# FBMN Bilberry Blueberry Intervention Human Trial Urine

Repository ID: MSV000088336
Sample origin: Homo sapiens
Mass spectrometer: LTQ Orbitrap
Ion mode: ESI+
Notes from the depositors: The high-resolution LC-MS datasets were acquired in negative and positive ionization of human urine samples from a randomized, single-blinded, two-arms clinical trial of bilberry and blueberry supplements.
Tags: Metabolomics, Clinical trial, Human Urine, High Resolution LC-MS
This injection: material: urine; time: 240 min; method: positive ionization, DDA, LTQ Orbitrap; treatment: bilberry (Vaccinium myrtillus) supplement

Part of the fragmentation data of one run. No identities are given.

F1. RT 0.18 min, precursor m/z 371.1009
**big peaks** 341.318,355.069
**mid-size peaks** 143.027,168.122,193.084,193.112,193.190,193.217,193.249,307.670,319.202,319.287,319.341,341.370,341.421,343.104
**small peaks** 149.851,367.296

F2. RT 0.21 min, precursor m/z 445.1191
**big peaks** 341.329,429.088
**mid-size peaks** 143.037,168.127,170.990,191.773,193.150,193.175,193.190,193.222,193.250,307.687,319.304,341.017,341.367,343.115,348.952,359.031

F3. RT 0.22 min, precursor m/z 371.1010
**big peaks** 341.339,355.069
**mid-size peaks** 127.827,143.034,168.122,191.769,193.105,193.118,193.144,193.189,279.741,307.683,319.368,341.232,343.109,348.942,353.202
**small peaks** 193.162

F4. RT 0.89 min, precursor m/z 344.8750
**big peaks** 214.917
**mid-size peaks** 214.056,232.928,276.024,341.295
**small peaks** 143.035,191.770,193.195,193.231,341.250,343.102

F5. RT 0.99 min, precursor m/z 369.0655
**big peaks** 136.048,249.107,256.008
**mid-size peaks** 142.948,255.983,341.317
**small peaks** 143.040

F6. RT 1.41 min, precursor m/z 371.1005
**big peaks** 341.335,355.069
**mid-size peaks** 143.036,168.130,193.141,193.161,193.180,193.196,193.219,193.225,341.222,341.279,341.389,343.120,348.947,353.175,353.227,355.852

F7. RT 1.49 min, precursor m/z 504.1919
**big peaks** 341.308,389.129,467.029
**mid-size peaks** 172.949,193.201,193.228,262.705,270.215,271.091,282.047,299.065,319.668,343.126,348.901,352.981,371.117,474.895,486.180

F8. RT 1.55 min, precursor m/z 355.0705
**big peaks** 223.032,266.999,285.009,341.318
**mid-size peaks** 143.030,168.123,193.206,193.225,193.817,240.136,268.976,302.964,319.360,339.039,341.276,343.109,348.953,353.201

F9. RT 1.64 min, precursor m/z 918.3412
**big peaks** 626.224,772.282
**mid-size peaks** 341.291,467.003,572.135,672.490,854.672
**small peaks** 343.107,474.955

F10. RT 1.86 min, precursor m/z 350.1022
**big peaks** 275.069,341.334
**mid-size peaks** 94.965,143.034,144.166,168.122,173.074,179.048,187.220,191.770,204.087,282.005,319.812,332.107,343.101
**small peaks** 163.907,227.977,322.081

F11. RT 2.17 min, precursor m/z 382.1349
**big peaks** 136.061,341.330
**mid-size peaks** 143.036,191.772,193.191,193.210,193.240,207.837,283.777,307.693,310.953,319.364,319.682,341.373,343.119,348.896,353.211,366.132

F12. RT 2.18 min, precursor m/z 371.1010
**big peaks** 341.327,355.069
**mid-size peaks** 129.055,143.040,191.776,193.210,343.114,348.900
**small peaks** 170.962,205.128

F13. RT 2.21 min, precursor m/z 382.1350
**big peaks** 136.061,341.335
**mid-size peaks** 143.035,191.772,193.155,193.175,193.211,262.709,343.134,348.924
**small peaks** 100.128,168.136,255.323,279.834,307.694,319.279,341.222,343.049

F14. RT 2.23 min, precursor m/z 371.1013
**big peaks** 341.328,353.209,355.069
**mid-size peaks** 143.035,168.129,173.073,193.132,193.171,193.185,193.209,341.276,343.117,348.918
**small peaks** 170.969,193.152,216.941,282.030,335.097

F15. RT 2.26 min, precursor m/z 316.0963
**big peaks** 203.048,213.068
**mid-size peaks** 143.039,168.133,191.777,193.140,193.179,262.708
**small peaks** 158.026,193.159,193.210,286.138,307.692

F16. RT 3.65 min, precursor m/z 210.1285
**big peaks** 191.089,192.095,193.101

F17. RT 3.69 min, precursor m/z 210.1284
**big peaks** 191.089,192.095,193.102

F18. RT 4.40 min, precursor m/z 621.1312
**big peaks** 311.069
**mid-size peaks** 193.207,269.057,293.059,341.325,467.012,572.122
**small peaks** 180.011,193.188,206.027,343.115,353.203,474.941

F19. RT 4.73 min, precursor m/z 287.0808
**big peaks** 177.067
**mid-size peaks** 124.075,143.033,193.195,193.233,269.097
**small peaks** 89.087,173.068,193.156,193.175

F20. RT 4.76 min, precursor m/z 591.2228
**big peaks** 341.331,412.034,572.116
**mid-size peaks** 193.193,193.217,307.671,310.038,319.387,340.052,341.375,343.112,467.014,474.941
**small peaks** 156.975,193.235,287.063,319.681,424.386

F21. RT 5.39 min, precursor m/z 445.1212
**big peaks** 143.044,191.782,341.315,429.087
**mid-size peaks** 156.992,168.123,173.085,193.198,232.106,240.746,307.704,319.695,341.267,341.357,341.418,343.103,348.999,383.828

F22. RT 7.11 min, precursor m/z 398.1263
**big peaks** 318.169,341.319,341.358
**mid-size peaks** 143.041,191.778,193.176,193.194,193.213,193.232,208.132,300.160,319.324,341.215,343.111,348.928,353.225,365.841
**small peaks** 340.792

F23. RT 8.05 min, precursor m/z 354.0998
**big peaks** 275.147,285.009,341.337
**mid-size peaks** 143.028,193.212,193.232,266.999,307.669,337.252,343.128
**small peaks** 168.134,170.979,173.064,262.706,348.941

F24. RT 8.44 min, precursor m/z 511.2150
**big peaks** 335.182,341.352
**mid-size peaks** 143.029,193.181,262.704,343.123,467.027,474.920
**small peaks** 193.161,193.216,283.974,307.667,319.300,341.257,348.926,353.184,493.538

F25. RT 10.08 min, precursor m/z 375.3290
**big peaks** 211.205,313.237
**mid-size peaks** 341.402
**small peaks** 143.034,191.769,193.228,343.121

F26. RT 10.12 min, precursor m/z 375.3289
**big peaks** 211.205,313.237
**mid-size peaks** 143.032,193.202,341.399,343.111
**small peaks** 109.101,193.172

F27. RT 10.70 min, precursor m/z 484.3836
**big peaks** 341.394,467.357
**mid-size peaks** 143.025,143.032,193.096,193.143,193.173,193.231,193.247,245.212,341.282,341.340,343.094,353.195,466.886,466.986,474.944
**small peaks** 268.706

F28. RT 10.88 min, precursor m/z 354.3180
**big peaks** 313.292,331.302,341.392
**mid-size peaks** 143.031,193.144,193.163,193.182,193.200,193.220,274.142,285.008,295.275,307.675,343.123,348.944

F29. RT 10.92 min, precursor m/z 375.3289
**big peaks** 211.206,313.236
**mid-size peaks** 94.963,143.033,168.120,193.143,193.185,193.224,250.294,280.883,333.865,341.328,343.100,348.939,353.197
**small peaks** 178.101,205.096,252.973

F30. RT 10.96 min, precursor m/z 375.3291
**big peaks** 211.206,313.237
**mid-size peaks** 94.961,143.030,156.807,168.126,186.884,193.184,193.199,193.239,226.214,307.672,319.655,319.806,327.228,341.385,348.916,353.184
